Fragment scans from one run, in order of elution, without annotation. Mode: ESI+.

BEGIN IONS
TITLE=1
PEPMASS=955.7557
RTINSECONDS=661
351.2104 201
671.4731 142
672.4988 118
673.4874 328
951.7205 170
952.7471 334
953.6049 132
953.6663 237
953.7365 993
955.7589 999
END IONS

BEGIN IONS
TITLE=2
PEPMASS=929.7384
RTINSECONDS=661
351.2001 107
353.2296 214
645.4655 113
647.4960 118
671.5119 111
673.5189 127
925.7130 198
926.7070 298
927.7264 897
929.7346 999
END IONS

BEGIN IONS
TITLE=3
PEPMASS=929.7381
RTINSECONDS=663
351.2088 134
353.1986 141
353.2312 155
645.4655 118
671.4445 95
925.6955 108
926.6799 108
926.7207 158
927.7202 849
929.7370 999
END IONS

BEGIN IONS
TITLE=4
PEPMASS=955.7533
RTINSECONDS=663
353.2243 126
671.4858 143
672.4723 95
673.4996 217
674.4808 98
951.7193 170
952.7267 153
953.7106 581
953.7496 699
955.7448 999
END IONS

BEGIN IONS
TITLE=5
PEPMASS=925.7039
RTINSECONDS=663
351.2123 274
353.2093 180
645.4666 245
647.4778 171
671.4382 268
673.4904 184
922.6761 175
923.6406 242
923.7043 531
925.7023 999
END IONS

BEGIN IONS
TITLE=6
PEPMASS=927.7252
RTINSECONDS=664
351.2148 192
353.2272 162
645.4670 100
648.4599 93
671.4947 77
673.4977 143
924.6758 104
924.7169 163
925.6924 280
927.7124 999
END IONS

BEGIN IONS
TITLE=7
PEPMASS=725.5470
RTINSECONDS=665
193.2087 56
357.0209 56
357.2015 999
358.1980 237
359.2067 147
659.5038 66
660.5244 82
660.5656 68
723.5536 59
725.5402 489
END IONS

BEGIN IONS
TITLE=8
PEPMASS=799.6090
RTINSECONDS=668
197.0780 640
205.1366 79
515.3723 83
517.3479 326
518.3433 139
519.3400 96
625.5133 135
796.6297 87
797.6078 236
799.6070 999
END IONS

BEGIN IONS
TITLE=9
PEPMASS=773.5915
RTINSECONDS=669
115.0411 66
197.0797 566
491.3159 108
517.3442 138
577.5176 66
578.5280 74
599.5021 104
600.5027 69
771.6186 153
773.5874 999
END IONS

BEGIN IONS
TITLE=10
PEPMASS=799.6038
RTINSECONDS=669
197.0806 584
495.3671 68
517.3470 352
518.3309 72
603.5344 101
604.5484 59
795.5880 75
796.6218 106
797.6320 87
799.6058 999
END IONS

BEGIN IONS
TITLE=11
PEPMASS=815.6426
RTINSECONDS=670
211.0935 225
239.1241 113
530.3886 128
531.3450 139
533.3918 139
559.3981 107
646.5529 94
812.6323 238
813.6285 455
815.6367 999
END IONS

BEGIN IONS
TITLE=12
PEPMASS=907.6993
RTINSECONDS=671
331.1867 154
333.1663 105
357.1888 134
625.4520 115
626.4478 119
654.4604 103
904.6845 109
904.7444 173
905.6868 497
907.7087 999
END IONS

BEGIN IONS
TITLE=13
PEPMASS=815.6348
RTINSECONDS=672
211.0923 135
225.1007 84
239.1241 126
531.3320 120
531.3643 160
533.3721 102
811.6087 106
813.6068 332
813.6415 355
815.6363 999
END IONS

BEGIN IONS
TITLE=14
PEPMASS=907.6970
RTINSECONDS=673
299.1262 82
331.1877 79
333.2019 120
335.2153 124
649.4227 96
903.7059 141
904.6875 106
905.5947 104
905.6796 306
907.6950 999
END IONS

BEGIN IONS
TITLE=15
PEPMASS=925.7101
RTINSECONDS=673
300.9981 130
351.2159 187
353.2299 245
645.4691 234
667.4478 122
673.5128 139
921.6968 212
922.6865 219
923.6737 589
925.7147 999
END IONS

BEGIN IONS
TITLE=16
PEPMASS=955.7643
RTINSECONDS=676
353.2323 178
377.2269 62
673.5115 130
674.4711 57
674.5237 48
951.7417 78
952.6820 52
952.7443 83
953.7455 355
955.7640 999
END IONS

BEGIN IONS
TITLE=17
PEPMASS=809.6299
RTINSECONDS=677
211.0903 126
233.1111 188
261.1434 121
527.3835 105
531.3701 138
553.3884 193
554.3976 98
555.3602 97
807.6170 95
809.6252 999
END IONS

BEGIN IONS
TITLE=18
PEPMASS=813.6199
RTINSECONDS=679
209.1148 143
211.0968 371
261.1446 98
531.3258 127
531.3652 194
532.3497 120
809.6140 104
810.6411 138
811.6500 226
813.6205 999
END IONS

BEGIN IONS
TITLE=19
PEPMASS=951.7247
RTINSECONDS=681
347.1911 236
351.2156 188
353.2283 199
375.2159 180
673.4949 183
948.6937 356
949.5483 182
949.6490 430
949.7176 916
951.7304 999
END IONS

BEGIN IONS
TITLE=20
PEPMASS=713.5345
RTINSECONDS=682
109.1007 64
327.2038 67
329.2298 76
644.5289 129
645.5425 999
646.4542 103
646.5452 452
647.4674 146
647.5354 92
647.5627 89
END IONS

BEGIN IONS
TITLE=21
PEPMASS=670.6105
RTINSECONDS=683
312.2830 28
319.2171 27
670.6067 999
END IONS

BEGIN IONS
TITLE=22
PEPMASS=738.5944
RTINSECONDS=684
367.2121 52
367.2420 44
458.3222 45
670.5333 193
670.6078 999
671.6044 528
672.6130 132
673.5642 58
674.5261 40
674.5983 140
END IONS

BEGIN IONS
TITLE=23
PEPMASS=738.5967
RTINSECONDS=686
368.2449 42
373.1878 39
670.4714 69
670.6077 999
671.4421 51
671.6138 525
672.5755 53
672.6188 176
673.5928 49
674.6017 110
END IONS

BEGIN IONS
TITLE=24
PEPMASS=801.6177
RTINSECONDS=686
225.1086 464
517.3411 75
519.3605 126
520.3713 54
545.3818 72
670.5851 95
798.6151 65
799.6229 154
799.6913 56
801.6243 999
END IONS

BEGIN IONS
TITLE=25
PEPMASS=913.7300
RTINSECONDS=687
226.9426 94
335.1768 212
615.5014 91
655.4717 103
656.4592 121
909.6998 156
910.7106 207
911.5657 159
911.7107 999
913.7399 684
END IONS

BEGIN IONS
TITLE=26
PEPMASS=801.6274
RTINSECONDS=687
225.1111 528
519.3239 44
545.3782 96
546.3868 49
577.5056 44
578.5265 62
670.6072 86
799.5714 82
799.6463 89
801.6264 999
END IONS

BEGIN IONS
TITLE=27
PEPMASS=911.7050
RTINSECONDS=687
335.1835 381
336.1931 99
615.4876 150
629.4418 116
655.4417 103
907.6958 126
908.7170 313
909.5765 87
909.7092 318
911.7018 999
END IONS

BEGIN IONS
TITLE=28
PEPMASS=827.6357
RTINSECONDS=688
221.0768 43
225.1084 189
545.3457 91
545.3848 109
546.3928 50
573.3293 53
625.5170 45
786.5795 45
825.6514 128
827.6450 999
END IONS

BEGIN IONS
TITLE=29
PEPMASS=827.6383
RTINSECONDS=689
95.0868 64
225.1073 379
253.1331 62
545.3641 122
546.3941 73
625.5218 53
785.5891 69
824.6436 90
825.6373 88
827.6354 999
END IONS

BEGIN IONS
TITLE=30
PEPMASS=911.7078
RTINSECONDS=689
331.1816 137
335.1845 344
335.2130 207
615.4988 137
655.4516 99
655.4979 116
907.7004 272
908.6848 231
909.7162 556
911.7043 999
END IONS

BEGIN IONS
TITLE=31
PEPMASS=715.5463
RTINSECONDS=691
644.4852 80
644.5906 576
645.5491 725
646.4757 104
646.5412 189
646.5942 121
647.4549 171
647.5569 999
648.5533 469
649.5621 79
END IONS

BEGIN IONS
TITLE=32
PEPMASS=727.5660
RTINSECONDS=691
357.2019 44
359.2181 999
360.1735 55
360.2210 280
361.2135 63
644.5767 32
659.5211 33
685.4287 49
686.4666 37
727.5569 412
END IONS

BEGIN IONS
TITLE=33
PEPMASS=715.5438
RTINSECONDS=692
329.2462 151
441.1220 49
644.5170 97
644.5912 529
645.5630 491
646.5466 200
647.5556 999
648.4240 71
648.5651 478
649.5567 103
END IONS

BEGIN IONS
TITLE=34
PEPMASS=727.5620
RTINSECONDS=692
357.2079 60
359.1446 97
359.2175 999
360.1779 68
360.2214 191
644.5865 27
659.5497 28
685.4417 46
686.4224 39
727.5618 452
END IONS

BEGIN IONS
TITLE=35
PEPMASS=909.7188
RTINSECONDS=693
331.1890 178
335.1612 97
335.2120 121
629.4756 165
905.6788 93
905.7124 99
906.7140 97
907.6421 252
907.6997 616
909.7144 999
END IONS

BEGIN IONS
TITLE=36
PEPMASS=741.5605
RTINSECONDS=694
670.5510 88
670.6065 371
671.5636 175
671.6108 286
673.4902 132
673.5712 999
674.5107 139
674.5908 459
675.6072 102
676.5860 100
END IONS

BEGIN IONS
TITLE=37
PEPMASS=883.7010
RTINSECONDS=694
335.2154 195
339.2478 84
601.4601 109
627.4708 106
630.4894 81
814.6466 117
879.6852 100
880.6868 164
881.6876 382
883.7012 999
END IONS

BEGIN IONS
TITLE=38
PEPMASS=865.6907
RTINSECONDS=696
109.1062 85
289.1749 76
291.1505 86
319.2151 91
545.3779 104
582.3749 78
802.6218 77
861.6920 81
863.6707 236
865.6898 999
END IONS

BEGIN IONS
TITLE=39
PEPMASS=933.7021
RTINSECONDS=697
355.1849 453
651.4583 316
865.6382 285
865.6801 331
866.6906 268
929.7024 313
929.7408 391
930.7451 999
931.5917 319
931.7104 829
END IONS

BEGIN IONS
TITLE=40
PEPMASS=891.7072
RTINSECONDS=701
105.0684 80
291.1566 71
549.5005 77
607.4278 140
611.4695 77
637.5041 86
887.6845 113
888.6844 112
889.6838 267
891.7103 999
END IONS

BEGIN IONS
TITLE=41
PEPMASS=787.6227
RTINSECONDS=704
191.1181 205
283.1691 102
417.2784 106
419.2740 894
420.2337 133
420.2789 436
421.2848 91
785.5349 126
785.6317 237
787.6318 999
END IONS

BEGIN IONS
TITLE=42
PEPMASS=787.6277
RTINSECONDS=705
147.1125 68
191.1174 129
417.2665 79
419.2795 999
420.2401 79
420.2845 154
648.5628 94
649.5738 76
785.6430 149
787.6179 740
END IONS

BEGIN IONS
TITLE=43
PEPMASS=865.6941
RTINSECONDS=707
261.1134 81
317.2025 123
339.2980 68
583.4227 104
609.4420 147
611.4667 126
862.6778 85
863.6074 208
863.6797 507
865.6833 999
END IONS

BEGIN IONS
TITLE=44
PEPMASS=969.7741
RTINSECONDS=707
365.2104 59
365.2770 61
395.2666 163
687.5213 119
688.5235 64
965.7081 97
965.7401 91
966.7555 120
967.7556 375
969.7738 999
END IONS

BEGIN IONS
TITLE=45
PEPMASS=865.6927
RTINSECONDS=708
289.1768 74
317.2068 153
587.4062 60
609.4528 115
610.4626 74
611.4385 119
728.5878 63
801.5989 66
863.6874 558
865.6954 999
END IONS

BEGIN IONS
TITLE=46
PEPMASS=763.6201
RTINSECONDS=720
177.0940 46
345.2696 51
393.2626 185
394.2786 110
395.2735 999
396.2806 412
703.5614 49
763.6224 941
END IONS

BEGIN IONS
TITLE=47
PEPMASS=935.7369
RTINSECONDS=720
333.2061 160
357.2076 176
358.1944 109
383.2310 122
653.4733 122
677.4608 103
865.6673 119
932.7690 126
933.7229 490
935.7395 999
END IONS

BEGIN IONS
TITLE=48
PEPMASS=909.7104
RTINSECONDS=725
226.9499 174
333.2036 227
627.4487 134
653.4709 171
839.6685 153
841.6653 142
842.6541 112
906.6780 130
907.6976 464
909.7158 999
END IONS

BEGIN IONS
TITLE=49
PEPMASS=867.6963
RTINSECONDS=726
289.1782 93
317.2030 130
611.4520 96
613.4601 111
614.4694 133
863.6589 375
864.6758 336
865.5784 95
865.6906 432
867.6994 999
END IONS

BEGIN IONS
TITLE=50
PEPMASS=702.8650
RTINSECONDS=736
158.9658 259
184.0719 216
185.0791 29
226.9525 999
227.9579 26
362.9258 86
430.9075 50
END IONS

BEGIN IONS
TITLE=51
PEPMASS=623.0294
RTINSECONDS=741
331.9559 197
393.9743 221
413.9766 188
415.9748 150
455.9911 149
475.9922 310
477.9861 275
540.0062 999
558.0178 392
623.0281 786
END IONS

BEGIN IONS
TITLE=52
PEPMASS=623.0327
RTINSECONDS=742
331.9548 178
393.9695 223
413.9757 163
415.9596 155
455.9872 206
475.9981 296
477.9901 522
540.0073 999
558.0159 355
623.0330 934
END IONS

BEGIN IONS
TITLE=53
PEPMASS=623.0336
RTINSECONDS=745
331.9538 109
393.9714 178
413.9765 127
415.9734 136
455.9785 126
475.9923 178
477.9869 447
540.0048 999
558.0172 387
623.0333 961
END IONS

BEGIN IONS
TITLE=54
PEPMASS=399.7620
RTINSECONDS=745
115.9591 148
133.9713 214
151.9825 205
184.0734 999
214.9421 101
256.0032 717
258.0044 113
264.2649 233
274.0107 275
393.9709 136
END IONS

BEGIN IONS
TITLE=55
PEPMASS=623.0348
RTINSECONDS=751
331.9554 136
393.9727 236
413.9742 160
415.9715 141
455.9872 191
475.9943 212
477.9883 397
540.0070 999
558.0168 287
623.0341 944
END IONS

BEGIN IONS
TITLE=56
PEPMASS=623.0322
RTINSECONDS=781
331.9542 135
393.9717 244
415.9735 140
455.9851 173
475.9924 234
477.9891 379
540.0070 999
541.0078 131
558.0179 347
623.0341 966
END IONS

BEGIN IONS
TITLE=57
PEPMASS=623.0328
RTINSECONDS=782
331.9507 102
393.9713 208
413.9750 153
415.9725 146
455.9852 204
475.9909 236
477.9896 433
540.0063 999
558.0138 303
623.0310 891
END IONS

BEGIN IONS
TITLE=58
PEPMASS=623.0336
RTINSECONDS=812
331.9493 140
393.9712 244
413.9758 134
415.9737 188
455.9906 202
475.9926 234
477.9897 379
540.0056 999
558.0186 349
623.0326 979
END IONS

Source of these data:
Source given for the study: animalia
Acquired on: maXis
Preparation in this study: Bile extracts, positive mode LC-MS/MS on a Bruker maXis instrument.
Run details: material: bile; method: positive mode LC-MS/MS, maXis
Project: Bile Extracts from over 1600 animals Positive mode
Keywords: Bile Acids, Animals, Bile Salts
Repository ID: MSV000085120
